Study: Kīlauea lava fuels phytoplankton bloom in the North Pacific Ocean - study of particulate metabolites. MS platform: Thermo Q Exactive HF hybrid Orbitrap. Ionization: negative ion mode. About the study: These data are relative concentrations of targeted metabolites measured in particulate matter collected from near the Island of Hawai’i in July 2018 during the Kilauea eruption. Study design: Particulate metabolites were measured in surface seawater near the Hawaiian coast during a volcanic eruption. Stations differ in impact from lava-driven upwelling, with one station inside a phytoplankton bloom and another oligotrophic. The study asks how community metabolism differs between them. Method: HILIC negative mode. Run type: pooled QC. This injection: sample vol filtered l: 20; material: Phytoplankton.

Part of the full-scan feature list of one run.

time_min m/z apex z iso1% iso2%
11.63 389.1266 4.2e6 - - -
11.63 341.1095 1.8e6 1 14 -
11.63 377.0863 1.7e6 1 12 34
11.63 74.9926 1.5e6 - - -
11.63 391.1234 1.4e6 - - -
11.63 433.0761 7.6e5 - - -
11.63 352.1465 7.5e5 - - -
11.63 388.1233 5.7e5 - - -
11.65 435.0739 8.2e5 - - -
11.65 399.1555 3.8e5 - - -
11.65 423.0337 3.6e5 - - -
11.66 60.8695 3.7e5 - - -
11.68 106.0400 6.0e5 - - -
11.69 219.0509 1.5e6 - - -
11.76 74.9926 1.7e6 - - -
11.76 346.8723 8.5e5 - - -
11.76 60.9830 5.4e5 - - -
11.80 165.0187 1.1e6 1 9 -
11.85 106.0400 1.3e6 - - -
11.85 107.0352 4.0e5 - - -
11.88 74.9926 1.7e6 - - -
11.93 351.0416 2.1e6 1 12 -
11.95 116.9275 1.0e6 - - -
11.96 346.0564 3.8e5 - - -
12.03 194.9055 6.4e5 - - -
12.03 61.1146 3.9e5 - - -
12.14 106.0400 8.5e5 - - -
12.17 74.9926 1.7e6 - - -
12.30 146.0450 3.8e6 1 5 -
12.30 128.0343 5.5e5 - - -
12.30 102.0550 5.0e5 - - -
12.32 106.0400 3.9e5 - - -
12.32 186.0254 3.7e5 - - -
12.33 61.1146 3.9e5 - - -
12.36 317.0552 1.3e6 - - -
12.39 60.9830 5.6e5 - - -
12.43 61.0012 4.9e5 - - -
12.49 353.1498 4.2e6 - - -
12.49 389.1267 1.1e6 - - -
12.49 435.0738 4.6e5 - - -
12.51 352.1464 6.1e5 - - -
12.51 433.0761 5.2e5 - - -
12.51 341.1094 5.1e5 1 19 -
12.52 132.0293 8.7e5 - - -
12.55 61.1146 3.7e5 - - -
12.57 60.9831 6.2e5 - - -
12.57 106.0400 6.1e5 - - -
12.65 106.0400 8.2e5 - - -
12.65 107.0353 5.0e5 - - -
12.68 60.8695 3.7e5 - - -
12.71 134.8937 6.8e6 - - -
12.71 116.9275 2.4e6 - - -
12.71 136.8908 2.2e6 - - -
12.71 194.9056 8.6e5 - - -
12.71 167.8360 5.2e5 - - -
12.71 169.8333 4.2e5 - - -
12.72 61.1146 4.1e5 - - -
12.77 80.9157 1.2e6 - - -
12.99 121.0435 5.7e6 1 4 -
12.99 117.0183 7.7e5 - - -
12.99 77.0535 6.6e5 - - -
12.99 61.1146 3.8e5 - - -
13.05 61.0170 4.4e5 - - -
13.08 60.9831 5.9e5 - - -
13.10 171.0155 6.4e5 - - -
13.15 106.0400 3.6e5 - - -
13.21 123.9011 1.0e6 - - -
13.24 134.8938 2.9e6 - - -
13.24 136.8908 8.2e5 - - -
13.27 74.9926 2.0e6 - - -
13.29 60.9670 3.9e5 - - -
13.32 179.0556 5.1e5 - - -
13.33 106.0400 6.5e5 - - -
13.38 61.0006 6.6e5 - - -
13.40 61.0171 4.9e5 - - -
13.43 132.9834 5.0e5 - - -
13.43 125.8991 3.9e5 - - -
13.46 60.9831 6.0e5 - - -
13.51 134.8938 5.0e6 - - -
13.51 116.9276 3.3e6 - - -
13.51 194.9056 1.1e6 - - -
13.51 117.9277 3.7e5 - - -
13.51 61.1146 3.7e5 - - -
13.55 60.9832 5.5e5 - - -
13.62 165.0187 5.5e5 - - -
13.68 133.0133 1.6e6 - - -
13.68 61.1147 4.5e5 - - -
13.68 60.8695 3.7e5 - - -
13.69 60.9832 5.9e5 - - -
13.69 106.0400 3.8e5 - - -
13.74 61.0171 5.1e5 - - -
13.74 60.8695 4.2e5 - - -
13.86 61.0170 4.7e5 - - -
13.93 60.9828 5.1e5 - - -
13.96 206.9523 4.2e5 - - -
13.96 61.1145 3.7e5 - - -
14.04 60.9832 5.7e5 - - -
14.07 60.9820 4.2e5 - - -
14.07 61.1146 4.1e5 - - -
14.08 125.8992 4.2e5 - - -
14.10 61.0017 4.6e5 - - -
14.18 61.0170 4.8e5 - - -
14.22 61.1147 3.9e5 - - -
14.27 62.9961 4.4e6 - - -
14.29 367.0366 3.7e5 - - -
14.30 114.9352 3.8e5 - - -
14.35 114.9352 3.7e5 - - -
14.36 90.9702 3.0e6 - - -
14.36 74.9926 2.0e6 - - -
14.36 148.9611 6.8e5 - - -
14.38 60.9830 7.0e5 - - -
14.41 106.0400 8.3e5 - - -
14.47 171.9907 4.8e6 - - -
14.47 168.9807 3.9e5 - - -
14.52 97.0093 6.2e5 - - -
14.54 213.0729 3.7e5 - - -
14.55 174.9368 2.0e6 - - -
14.55 81.9520 1.0e6 - - -
14.55 198.9271 6.0e5 - - -
14.55 178.9123 4.8e5 - - -
14.57 96.9589 1.6e9 1 0 5
14.57 97.9583 1.3e7 - - -
14.57 79.9562 1.3e7 - - -
14.57 176.9164 4.3e6 - - -
14.57 140.9765 2.6e6 - - -
14.57 95.9832 1.9e6 - - -
14.57 332.8379 1.3e6 - - -
14.57 95.9511 6.2e5 - - -
14.58 314.8649 1.5e7 1 15 24
14.58 292.8954 8.7e5 - - -
14.58 100.9589 6.7e5 - - -
14.58 412.8324 4.5e5 - - -
14.58 560.8767 4.3e5 - - -
14.58 96.7121 4.3e5 - - -
14.58 318.8576 3.8e5 - - -
14.60 194.9271 2.8e8 1 0 9
14.60 195.9266 4.3e6 - - -
14.60 198.9188 7.0e5 - - -
14.60 97.0297 6.8e5 - - -
14.60 428.8097 3.7e5 - - -
14.61 330.8424 9.8e6 - - -
14.61 97.0287 5.1e5 - - -
14.63 216.9093 1.7e6 - - -
14.63 96.8892 6.3e5 - - -
14.64 236.8837 1.1e6 - - -
14.66 254.8946 4.9e5 - - -
14.66 96.9953 3.7e5 - - -
14.67 96.9413 1.7e6 - - -
14.67 97.9651 3.7e5 - - -
14.72 97.2051 1.5e6 - - -
14.72 96.7137 1.4e6 - - -
14.74 227.7441 5.2e5 - - -
14.78 61.1147 4.9e5 - - -
14.80 61.9960 6.8e5 - - -
14.82 216.8968 2.1e6 - - -
14.82 61.0011 6.5e5 - - -
14.83 218.8938 4.2e5 - - -
14.85 232.8745 1.6e6 - - -
14.86 138.9368 4.1e5 - - -
14.89 60.9919 4.2e8 - - -
14.89 114.9352 5.1e5 - - -
14.89 96.9093 4.0e5 - - -
14.89 115.0754 3.8e5 - - -
14.91 136.9392 2.5e6 1 17 -
14.92 152.9168 2.1e6 - - -
14.97 118.9410 4.7e5 - - -
14.99 61.9952 6.0e6 - - -
14.99 60.9830 7.0e5 - - -
14.99 61.0170 4.3e5 - - -
15.02 88.9869 4.0e5 - - -
15.07 62.9961 4.4e6 - - -
15.07 61.0007 7.5e5 - - -
15.09 80.9640 6.9e5 - - -
15.09 548.7469 3.8e5 - - -
15.20 214.0807 3.7e5 - - -
15.21 60.8696 4.5e5 - - -
15.30 61.1146 4.5e5 - - -
15.31 339.9047 5.4e5 - - -
15.33 337.9067 1.2e6 - - -
15.36 106.0400 1.4e6 - - -
15.36 83.0240 4.6e5 - - -
15.36 107.0352 4.0e5 - - -
15.37 60.9832 7.4e5 - - -
15.39 196.8850 4.8e5 - - -
15.48 61.0170 4.7e5 - - -
15.48 61.1147 4.5e5 - - -
15.72 61.0015 3.7e5 - - -
15.74 194.9056 1.3e6 - - -
15.75 60.9830 6.1e5 - - -
15.78 61.1146 4.3e5 - - -
15.80 236.8707 4.1e5 - - -
15.82 237.8714 6.3e5 - - -
15.83 106.0400 9.4e5 - - -
15.85 240.8710 9.9e5 - - -
15.85 238.8702 7.6e5 - - -
15.85 234.8722 6.1e5 - - -
15.85 61.0170 4.7e5 - - -
15.90 239.8715 4.5e5 - - -
15.94 99.9247 4.1e5 - - -
15.99 60.9832 6.7e5 - - -
16.04 106.0400 5.6e5 - - -
16.17 60.9830 6.2e5 - - -
16.17 61.0169 5.6e5 - - -
16.17 61.1147 3.7e5 - - -
16.18 106.0400 6.0e5 - - -
16.25 61.0171 4.4e5 - - -
16.36 74.9927 2.0e6 - - -
16.42 61.1146 3.8e5 - - -
16.42 60.8694 3.7e5 - - -
16.48 61.1147 4.4e5 - - -
16.48 60.8695 4.1e5 - - -
16.50 61.0170 5.7e5 - - -
16.53 60.9819 6.0e5 - - -
16.55 114.9353 4.2e5 - - -
16.60 60.8695 3.7e5 - - -
16.61 116.9275 4.7e6 - - -
16.61 94.9795 1.2e6 - - -
16.61 60.9831 6.8e5 - - -
16.61 117.9277 6.3e5 - - -
16.71 61.1147 3.9e5 - - -
16.72 94.9795 1.3e6 - - -
16.79 106.0400 7.1e5 - - -
16.95 114.9352 3.7e5 - - -
16.96 60.0080 1.1e6 1 10 -
16.96 61.1147 4.0e5 - - -
17.01 135.9442 1.1e6 - - -
17.04 137.9397 4.3e5 - - -
17.06 60.9828 5.7e5 - - -
17.06 61.0010 5.0e5 - - -
17.07 60.8695 3.8e5 - - -
17.17 61.0007 6.9e5 - - -
17.19 61.1147 4.0e5 - - -
17.19 60.8699 3.6e5 - - -
17.20 106.0400 4.7e5 - - -
17.25 116.9275 7.3e6 - - -
17.25 99.9247 4.5e5 - - -
17.27 194.9055 1.2e6 - - -
17.27 117.9277 8.1e5 - - -
17.30 106.0400 1.0e6 - - -
17.35 83.0240 3.9e5 - - -
17.38 94.9795 1.3e6 - - -
17.43 60.9673 3.9e5 - - -
17.44 61.0170 5.9e5 - - -
17.46 60.9829 5.5e5 - - -
17.49 60.9833 5.1e5 - - -
17.57 114.9353 4.6e5 - - -
17.68 60.9832 5.9e5 - - -
17.71 74.9926 1.9e6 - - -
17.73 94.9795 1.2e6 - - -
17.81 106.0400 9.6e5 - - -
17.81 61.0017 5.4e5 - - -
17.81 132.9834 4.9e5 - - -
17.81 107.0353 4.2e5 - - -
17.82 60.9830 5.8e5 - - -
17.86 148.9611 8.1e5 - - -
17.94 96.9590 1.0e7 - - -
17.94 194.9055 1.5e6 - - -
17.94 136.9392 3.7e5 - - -
18.00 61.0169 4.3e5 - - -
18.03 60.9832 5.9e5 - - -
18.06 106.0400 5.5e5 - - -
18.14 173.1039 4.7e5 - - -
18.19 60.9830 6.6e5 - - -
18.40 106.0400 1.2e6 - - -
18.40 83.0239 4.3e5 - - -
18.43 60.9831 4.9e5 - - -
18.46 206.9523 4.8e5 - - -
18.46 61.1146 4.1e5 - - -
18.59 60.9830 6.1e5 - - -
18.60 106.0400 8.4e5 - - -
18.60 107.0353 4.9e5 - - -
18.65 109.0398 3.6e5 - - -
18.70 61.1146 4.4e5 - - -
18.73 94.9795 1.1e6 - - -
18.77 60.9831 6.4e5 - - -
18.82 61.0006 6.4e5 - - -
18.85 238.8919 1.2e6 - - -
18.87 94.9795 1.2e6 - - -
18.93 61.0005 6.3e5 - - -
18.95 60.9834 6.5e5 - - -
18.96 61.1146 3.6e5 - - -
19.04 135.9442 8.6e5 - - -
19.07 61.0170 5.4e5 - - -
19.09 106.0400 1.2e6 - - -
19.09 107.0353 6.8e5 - - -
19.09 109.0397 4.6e5 - - -
19.12 60.8695 4.1e5 - - -
19.12 61.1147 4.0e5 - - -
19.14 74.9927 1.9e6 - - -
19.18 137.9397 3.9e5 - - -
19.26 60.9832 6.3e5 - - -
19.31 94.9795 1.1e6 - - -
19.43 106.0401 1.9e6 - - -
19.43 109.0397 7.1e5 - - -
19.43 107.0353 6.8e5 - - -
19.43 83.0240 6.6e5 - - -
19.53 60.8695 4.4e5 - - -
19.53 61.1146 4.3e5 - - -
19.56 106.0400 8.9e5 - - -
19.56 107.0353 6.1e5 - - -
19.56 109.0398 3.7e5 - - -
19.62 115.0754 4.1e5 - - -
19.70 61.1147 4.7e5 - - -
19.76 60.9831 6.6e5 - - -
19.78 106.0400 1.6e6 - - -
19.78 83.0239 6.0e5 - - -
19.78 109.0397 4.2e5 - - -
19.84 94.9795 1.1e6 - - -
19.86 61.1147 3.8e5 - - -
19.87 60.9831 5.8e5 - - -
19.87 107.0353 4.5e5 - - -
19.92 114.9352 4.2e5 - - -
20.03 61.0007 6.4e5 - - -
20.06 90.9703 3.6e6 - - -
20.09 94.9795 1.1e6 - - -
20.25 61.1147 3.9e5 - - -
20.27 106.0400 1.1e6 - - -
20.28 94.9795 1.1e6 - - -
20.31 114.9352 3.9e5 - - -
20.35 60.9832 6.7e5 - - -
20.38 106.0400 1.3e6 - - -
20.41 61.0014 4.9e5 - - -
20.44 107.0353 4.6e5 - - -
20.55 106.0400 1.4e6 - - -
20.55 76.9902 3.6e5 - - -
20.58 61.1146 3.8e5 - - -
20.71 60.9831 6.8e5 - - -
20.75 60.8695 4.0e5 - - -
20.82 60.9830 5.9e5 - - -
20.82 61.1147 4.3e5 - - -
20.83 61.0169 5.2e5 - - -
20.83 102.9876 3.7e5 - - -
20.88 94.9795 1.1e6 - - -
20.93 123.9011 4.7e5 - - -
20.93 114.9353 3.9e5 - - -
21.05 60.9831 5.3e5 - - -
21.07 109.0397 6.3e5 - - -
21.07 107.0352 6.2e5 - - -
21.07 83.0240 6.0e5 - - -
21.08 61.1146 4.1e5 - - -
21.21 132.9834 4.1e5 - - -
21.23 222.9300 4.1e5 - - -
21.26 109.0397 3.8e5 - - -
21.29 61.0170 5.4e5 - - -
21.30 60.9832 6.5e5 - - -
21.37 61.1147 3.7e5 - - -
21.40 74.9927 1.9e6 - - -
21.49 61.0008 6.0e5 - - -
21.52 106.0401 1.8e7 - - -
21.52 107.0353 8.9e6 - - -
21.52 148.0510 3.4e6 - - -
21.52 145.0513 2.6e6 - - -
21.52 124.0507 2.6e6 - - -
21.52 131.0355 2.4e6 - - -
21.52 121.0510 2.3e6 - - -
21.52 105.0448 2.2e6 - - -
21.52 132.0559 1.9e6 - - -
21.52 118.0401 1.8e6 - - -
21.52 120.0558 1.6e6 - - -
21.52 123.0555 1.6e6 - - -
21.52 150.0666 1.6e6 - - -
21.52 117.0197 1.5e6 - - -
21.52 133.0512 1.5e6 - - -
21.52 130.0402 1.5e6 - - -
21.52 175.0621 1.3e6 - - -
21.52 147.0669 8.5e5 - - -
21.52 159.0670 7.2e5 - - -
21.52 114.9353 6.3e5 - - -
21.52 121.0275 5.1e5 - - -
